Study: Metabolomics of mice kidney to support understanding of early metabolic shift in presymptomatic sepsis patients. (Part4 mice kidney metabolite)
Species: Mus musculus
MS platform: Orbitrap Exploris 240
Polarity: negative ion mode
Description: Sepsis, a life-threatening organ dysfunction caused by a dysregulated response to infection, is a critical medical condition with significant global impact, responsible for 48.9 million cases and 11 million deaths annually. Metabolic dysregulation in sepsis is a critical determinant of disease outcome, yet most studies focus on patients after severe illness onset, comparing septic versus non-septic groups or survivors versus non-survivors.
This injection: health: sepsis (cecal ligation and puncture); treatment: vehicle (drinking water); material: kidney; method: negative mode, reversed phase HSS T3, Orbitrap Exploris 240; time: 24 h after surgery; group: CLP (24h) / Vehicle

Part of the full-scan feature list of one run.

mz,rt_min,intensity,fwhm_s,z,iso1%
119.908,3.95,9.3e4,6,-,-
252.916,3.95,8.1e4,8,-,-
283.856,3.95,8.0e4,7,-,-
210.879,3.95,7.9e4,7,-,-
242.887,3.95,7.6e4,7,-,-
165.844,3.95,7.5e4,7,-,-
163.847,3.96,2.2e5,8,-,-
219.863,3.96,2.0e5,8,-,-
209.834,3.96,2.0e5,8,-,-
187.874,3.96,1.9e5,8,-,-
293.885,3.96,1.4e5,7,-,-
265.890,3.96,1.2e5,7,-,-
123.878,3.96,1.2e5,8,-,-
213.873,3.96,1.1e5,8,-,-
143.884,3.96,1.1e5,8,-,-
228.846,3.96,9.4e4,7,-,-
352.853,3.96,6.6e4,8,-,-
199.899,3.97,1.8e5,9,-,-
303.913,3.97,1.2e5,9,-,-
275.919,3.97,1.1e5,8,-,-
221.842,3.97,8.8e4,10,-,-
656.715,3.97,6.7e4,8,-,-
123.902,3.98,1.9e5,44,-,-
153.913,3.98,1.8e5,10,-,-
220.909,3.98,7.0e4,9,-,-
353.060,4.01,2.4e5,6,-,-
265.015,4.02,1.6e5,6,-,-
399.065,4.02,1.4e5,6,1,13
606.944,4.02,1.1e5,6,1,27
267.012,4.02,1.0e5,6,-,-
343.031,4.02,9.0e4,6,-,-
300.992,4.02,7.6e4,6,-,-
370.162,4.02,7.6e4,4,-,-
302.989,4.02,7.0e4,6,-,-
275.044,4.03,3.6e5,5,-,-
187.109,4.03,3.5e5,5,1,10
241.083,4.03,3.2e5,4,-,-
494.217,4.03,3.1e5,4,1,21
286.081,4.03,3.1e5,5,1,10
444.011,4.03,2.4e5,5,1,29
331.078,4.03,2.0e5,5,1,12
336.235,4.03,1.9e5,3,1,15
521.382,4.03,1.6e5,3,-,-
370.195,4.03,1.6e5,3,1,14
276.052,4.03,1.5e5,3,-,-
448.212,4.03,1.4e5,4,1,17
294.088,4.03,1.3e5,4,-,-
231.054,4.03,1.3e5,5,-,-
277.041,4.03,1.2e5,6,-,-
283.077,4.03,9.6e4,4,-,-
427.183,4.03,9.5e4,3,-,-
378.229,4.03,9.0e4,3,-,-
298.050,4.03,8.2e4,6,-,-
702.096,4.03,6.8e4,3,1,38
475.376,4.03,6.7e4,3,-,-
128.878,4.03,6.6e4,6,-,-
322.003,4.03,6.3e4,5,-,-
520.375,4.03,6.2e4,3,-,-
172.868,4.03,6.0e4,53,-,-
164.836,4.03,5.8e4,6,-,-
379.218,4.04,3.5e5,3,-,-
132.868,4.04,2.1e5,9,-,-
425.224,4.04,2.1e5,3,-,-
493.211,4.04,9.2e4,4,-,-
136.910,4.04,8.3e4,57,-,-
378.212,4.04,7.2e4,3,-,-
203.997,4.04,6.6e4,4,-,-
332.031,4.04,6.3e4,5,-,-
240.076,4.04,6.2e4,4,-,-
102.949,4.05,2.6e5,8,-,-
284.066,4.05,2.2e5,5,-,-
134.865,4.05,1.6e5,9,-,-
136.863,4.05,6.3e4,9,-,-
274.037,4.05,5.6e4,5,-,-
129.936,4.09,3.4e5,6,-,-
144.923,4.09,1.3e5,7,-,-
195.811,4.09,9.8e4,18,-,-
119.908,4.09,8.9e4,5,-,-
210.879,4.09,6.7e4,5,-,-
165.844,4.09,6.4e4,6,-,-
101.934,4.09,6.3e4,5,-,-
102.949,4.10,2.7e5,4,-,-
161.850,4.12,2.0e5,6,-,-
219.863,4.12,1.7e5,6,-,-
209.834,4.12,1.6e5,6,-,-
187.873,4.12,1.6e5,6,-,-
223.902,4.12,1.4e5,5,-,-
238.875,4.12,1.4e5,6,-,-
293.885,4.12,1.4e5,5,-,-
248.904,4.12,1.1e5,6,-,-
275.919,4.12,1.1e5,5,-,-
213.873,4.12,1.1e5,5,-,-
265.890,4.12,1.1e5,5,-,-
123.878,4.12,1.0e5,6,-,-
252.916,4.12,8.7e4,5,-,-
220.909,4.12,7.0e4,6,-,-
283.856,4.12,6.7e4,5,-,-
141.913,4.12,6.7e4,80,-,-
102.934,4.12,6.6e4,3,-,-
656.715,4.12,6.4e4,5,1,32
242.887,4.12,6.1e4,5,-,-
352.853,4.12,5.9e4,6,-,-
163.847,4.13,1.9e5,6,-,-
303.913,4.13,1.2e5,5,-,-
228.846,4.13,7.2e4,4,-,-
332.969,4.14,9.7e4,3,-,-
213.918,4.14,8.4e4,4,-,-
290.929,4.14,7.4e4,3,-,-
264.981,4.15,3.3e5,8,-,-
342.997,4.15,2.6e5,3,-,-
254.952,4.15,1.4e5,8,-,-
389.002,4.15,1.3e5,3,-,-
266.978,4.15,1.2e5,3,-,-
596.881,4.15,1.0e5,3,1,28
256.949,4.15,1.0e5,8,-,-
292.926,4.15,7.0e4,3,-,-
166.051,4.16,2.1e5,6,1,11
370.161,4.16,1.3e5,4,1,17
103.920,4.16,1.3e5,8,-,-
273.015,4.16,1.1e5,7,-,-
377.089,4.16,9.5e4,7,-,-
416.167,4.16,6.5e4,3,-,-
433.948,4.17,4.2e5,7,1,25
608.121,4.17,1.0e5,6,-,-
387.943,4.17,9.9e4,7,1,24
693.210,4.17,6.3e4,5,-,-
185.015,4.17,5.7e4,5,-,-
571.132,4.17,5.6e4,5,-,-
358.103,4.19,4.2e5,5,1,13
130.087,4.19,2.0e5,5,-,-
306.080,4.19,1.7e5,5,1,15
89.941,4.19,1.1e5,7,-,-
87.925,4.19,9.0e4,7,-,-
314.114,4.19,8.3e4,5,-,-
229.025,4.19,8.3e4,6,-,-
722.213,4.19,8.0e4,5,1,48
807.302,4.19,5.6e4,4,1,45
220.991,4.20,3.6e5,7,-,-
377.151,4.20,3.5e5,4,1,15
852.300,4.20,3.3e5,5,1,39
559.181,4.20,3.0e5,5,1,22
519.038,4.20,2.4e5,4,1,29
363.107,4.20,2.1e5,5,1,14
317.021,4.20,2.1e5,4,1,18
481.165,4.20,2.1e5,4,1,23
255.960,4.20,2.0e5,5,-,-
462.240,4.20,1.7e5,4,1,16
404.109,4.20,1.7e5,5,1,17
937.389,4.20,1.6e5,4,1,34
489.198,4.20,1.5e5,5,1,26
213.010,4.20,1.5e5,5,-,-
369.115,4.20,1.2e5,4,1,24
232.028,4.20,1.1e5,5,-,-
257.957,4.20,1.1e5,5,-,-
508.184,4.20,1.1e5,5,1,26
507.037,4.20,1.0e5,5,1,23
767.060,4.20,1.0e5,4,1,48
274.023,4.20,1.0e5,4,-,-
401.198,4.20,9.9e4,5,1,25
219.983,4.20,9.9e4,5,-,-
443.193,4.20,9.1e4,4,-,-
396.076,4.20,8.8e4,6,1,18
256.031,4.20,8.6e4,5,-,-
421.948,4.20,8.4e4,7,-,-
402.110,4.20,8.1e4,4,-,-
314.094,4.20,7.2e4,5,-,-
230.012,4.20,7.0e4,4,-,-
319.036,4.20,6.7e4,7,-,-
344.006,4.20,6.3e4,5,-,-
842.271,4.20,5.6e4,5,1,45
288.995,4.20,5.6e4,6,-,-
222.988,4.21,1.2e5,7,-,-
126.881,4.21,1.0e5,7,-,-
248.023,4.21,9.9e4,5,-,-
217.004,4.21,5.9e4,5,-,-
246.056,4.21,5.7e4,7,-,-
403.087,4.22,2.4e5,4,1,21
235.076,4.22,2.3e5,5,-,-
317.998,4.22,1.4e5,4,1,15
681.971,4.22,1.1e5,7,1,37
419.082,4.22,9.6e4,5,1,19
373.076,4.22,7.9e4,7,-,-
428.086,4.23,3.1e5,7,1,26
102.949,4.23,2.8e5,9,-,-
321.015,4.23,2.0e5,8,-,-
307.969,4.23,1.1e5,4,-,-
464.063,4.23,8.8e4,7,-,-
349.868,4.23,6.6e4,7,-,-
447.131,4.24,2.4e5,3,1,20
342.997,4.24,2.2e5,4,-,-
389.003,4.24,1.1e5,3,-,-
332.968,4.24,9.2e4,3,-,-
287.987,4.24,7.9e4,8,-,-
532.220,4.24,7.3e4,3,-,-
102.934,4.24,6.7e4,20,-,-
213.918,4.24,6.6e4,3,-,-
158.908,4.24,6.1e4,11,-,-
362.042,4.25,1.3e5,4,1,16
352.013,4.25,1.3e5,4,-,-
341.146,4.25,8.7e4,5,1,21
318.131,4.25,8.1e4,3,-,-
187.109,4.25,7.7e4,5,-,-
445.153,4.25,5.6e4,3,-,-
360.062,4.26,2.7e5,3,1,14
341.984,4.26,1.3e5,4,-,-
365.042,4.26,1.0e5,3,-,-
350.033,4.26,9.5e4,3,-,-
314.057,4.26,7.3e4,3,-,-
343.981,4.26,7.3e4,4,-,-
88.040,4.27,1.5e5,3,-,-
163.941,4.27,1.4e5,11,-,-
136.028,4.27,1.3e5,3,-,-
275.959,4.27,6.6e4,3,-,-
320.979,4.27,5.9e4,3,-,-
234.956,4.29,2.9e5,3,1,5
279.954,4.29,2.2e5,4,1,8
264.945,4.29,1.7e5,4,-,-
325.959,4.29,1.3e5,3,-,-
239.903,4.29,1.2e5,9,-,-
263.959,4.29,7.4e4,4,-,-
310.950,4.29,6.8e4,4,-,-
315.930,4.29,6.2e4,4,-,-
246.978,4.29,5.9e4,3,-,-
302.942,4.29,5.6e4,4,-,-
516.925,4.29,5.6e4,3,-,-
380.886,4.30,5.8e4,5,-,-
73.029,4.31,1.5e5,3,-,-
261.942,4.31,1.4e5,4,-,-
241.884,4.32,2.8e5,4,1,15
251.913,4.32,2.1e5,4,-,-
253.910,4.32,6.2e4,4,-,-
199.942,4.32,5.8e4,3,-,-
359.157,4.32,5.7e4,4,-,-
137.899,4.34,4.0e5,10,1,3
205.840,4.34,3.5e5,5,-,-
207.837,4.34,3.4e5,5,-,-
197.902,4.34,3.1e5,7,-,-
161.850,4.34,1.3e5,4,-,-
209.834,4.34,1.1e5,4,-,-
238.875,4.34,1.1e5,4,-,-
303.913,4.34,1.1e5,7,-,-
293.885,4.34,1.1e5,4,-,-
199.899,4.34,1.1e5,6,-,-
223.902,4.34,9.8e4,6,-,-
187.874,4.34,9.8e4,5,-,-
248.904,4.34,9.7e4,8,-,-
195.811,4.34,9.4e4,4,-,-
153.913,4.34,9.1e4,6,-,-
307.856,4.34,9.0e4,6,-,-
236.930,4.34,8.9e4,11,-,-
129.867,4.34,8.7e4,6,-,-
148.879,4.34,8.7e4,6,-,-
275.919,4.34,7.9e4,8,-,-
133.907,4.34,7.3e4,10,-,-
265.890,4.34,7.2e4,4,-,-
213.873,4.34,6.8e4,4,-,-
252.916,4.34,6.6e4,6,-,-
199.805,4.34,6.4e4,4,-,-
91.912,4.34,5.8e4,10,-,-
283.856,4.34,5.7e4,4,-,-
162.839,4.36,2.1e5,5,-,-
229.874,4.36,1.8e5,6,-,-
219.845,4.36,1.6e5,6,-,-
163.847,4.36,1.3e5,4,-,-
352.100,4.36,1.3e5,3,-,-
221.843,4.36,1.2e5,6,-,-
197.808,4.36,1.2e5,4,-,-
336.859,4.36,1.1e5,6,-,-
343.235,4.36,9.6e4,3,-,-
180.900,4.36,9.2e4,5,-,-
126.881,4.36,8.5e4,4,-,-
255.822,4.36,7.9e4,5,-,-
257.819,4.36,7.6e4,4,-,-
511.793,4.36,7.4e4,5,1,29
465.787,4.36,6.6e4,7,-,-
157.872,4.36,6.4e4,4,-,-
183.848,4.36,6.3e4,4,-,-
231.871,4.36,6.1e4,6,-,-
187.861,4.36,5.9e4,4,-,-
228.846,4.36,5.8e4,4,-,-
160.842,4.37,2.2e5,5,-,-
192.981,4.37,1.6e5,4,-,-
155.874,4.37,1.0e5,4,-,-
170.871,4.37,8.7e4,4,-,-
136.910,4.37,7.7e4,6,-,-
164.836,4.37,7.7e4,5,-,-
170.833,4.37,5.6e4,4,-,-
100.934,4.38,3.9e5,6,-,-
137.036,4.38,2.7e5,3,-,-
341.984,4.38,1.8e5,2,-,-
343.981,4.38,1.2e5,2,-,-
362.042,4.39,1.8e5,3,-,-
352.013,4.39,1.1e5,3,-,-
315.204,4.39,7.4e4,3,-,-
244.130,4.40,3.8e5,3,1,8
331.112,4.40,2.8e5,3,-,-
497.110,4.40,1.5e5,3,-,-
358.047,4.40,1.3e5,3,-,-
487.082,4.40,1.2e5,3,-,-
229.937,4.40,1.2e5,4,-,-
175.942,4.40,9.6e4,5,-,-
317.044,4.40,9.2e4,3,-,-
345.214,4.40,7.5e4,3,-,-
307.015,4.40,7.1e4,3,-,-
656.421,4.40,6.6e4,2,-,-
280.999,4.40,6.1e4,4,-,-
506.063,4.41,4.3e5,3,1,25
367.000,4.41,4.1e5,3,1,20
596.134,4.41,4.1e5,3,1,30
325.997,4.41,3.7e5,4,1,14
460.057,4.41,3.3e5,3,-,-
383.122,4.41,2.7e5,3,-,-
232.931,4.41,2.7e5,4,1,14
191.020,4.41,2.7e5,3,-,-
483.928,4.41,2.5e5,4,1,39
451.036,4.41,2.4e5,3,1,19
632.179,4.41,2.2e5,3,-,-
188.941,4.41,1.9e5,4,1,16
641.131,4.41,1.8e5,3,-,-
157.931,4.41,1.3e5,3,-,-
215.104,4.41,1.2e5,4,-,-
185.947,4.41,1.2e5,4,-,-
243.099,4.41,1.0e5,5,-,-
218.117,4.41,1.0e5,3,-,-
334.005,4.41,1.0e5,4,1,21
288.120,4.41,1.0e5,3,-,-
143.952,4.41,9.7e4,4,-,-
373.172,4.41,8.4e4,3,-,-
111.009,4.41,7.1e4,3,-,-
163.040,4.41,6.6e4,3,-,-
437.922,4.41,6.5e4,4,-,-
262.989,4.41,6.2e4,3,-,-
248.054,4.41,6.1e4,4,-,-
417.060,4.41,5.9e4,3,-,-
477.109,4.41,5.7e4,2,-,-
302.136,4.42,4.0e5,3,-,-
336.168,4.42,3.5e5,3,1,18
305.939,4.42,1.7e5,3,1,10
315.968,4.42,1.4e5,4,1,14
582.279,4.42,1.1e5,3,-,-
343.995,4.42,1.0e5,20,-,-
370.994,4.42,9.8e4,5,1,17
331.162,4.42,9.4e4,3,-,-
353.123,4.42,8.9e4,2,-,-
314.960,4.44,6.5e4,5,-,-
386.113,4.44,6.4e4,2,-,-
231.099,4.45,2.2e5,3,1,8
213.088,4.45,1.2e5,3,-,-
349.987,4.45,8.8e4,3,-,-
708.380,4.45,8.7e4,3,2,98
219.081,4.46,3.8e5,3,1,9
132.868,4.46,2.1e5,7,-,-
126.881,4.46,1.1e5,8,-,-
170.871,4.46,9.3e4,8,-,-
343.210,4.46,8.5e4,3,-,-
128.878,4.46,7.1e4,8,-,-
172.868,4.46,6.4e4,8,-,-
267.146,4.47,2.1e5,3,1,15
308.162,4.47,1.6e5,3,-,-
136.910,4.47,1.2e5,8,-,-
364.003,4.47,1.1e5,3,-,-
318.131,4.47,9.0e4,3,-,-
353.974,4.47,8.7e4,3,-,-
343.945,4.47,8.4e4,3,-,-
306.008,4.47,8.2e4,3,-,-
653.317,4.47,8.1e4,3,1,42
345.943,4.47,5.7e4,3,-,-
352.100,4.48,1.1e5,3,-,-
133.907,4.48,6.4e4,6,-,-
134.865,4.49,1.6e5,7,-,-
258.182,4.49,1.1e5,3,-,-
180.900,4.49,1.1e5,7,-,-
187.861,4.49,6.9e4,7,-,-
263.023,4.49,6.4e4,2,-,-
332.146,4.49,5.8e4,3,-,-
155.874,4.50,1.4e5,7,-,-
229.902,4.52,3.9e5,3,-,-
247.962,4.52,3.7e5,3,-,-
205.840,4.52,2.8e5,5,-,-
103.040,4.52,2.8e5,3,-,-
207.837,4.52,2.7e5,5,-,-
185.963,4.52,1.6e5,4,-,-
277.086,4.52,1.5e5,3,-,-
197.808,4.52,1.2e5,5,-,-
144.923,4.52,1.2e5,5,1,16
163.847,4.52,1.1e5,5,-,-
193.944,4.52,1.1e5,3,-,-
195.811,4.52,1.0e5,5,-,-
209.834,4.52,9.8e4,5,-,-
161.850,4.52,9.8e4,5,-,-
250.911,4.52,9.7e4,3,-,-
179.936,4.52,9.3e4,36,-,-
260.125,4.52,9.1e4,3,-,-
303.913,4.52,8.1e4,8,-,-
293.885,4.52,8.1e4,6,-,-
129.867,4.52,7.8e4,6,-,-
119.908,4.52,7.6e4,5,-,-
203.973,4.52,7.6e4,3,-,-
305.921,4.52,7.5e4,3,-,-
329.220,4.52,6.9e4,3,-,-
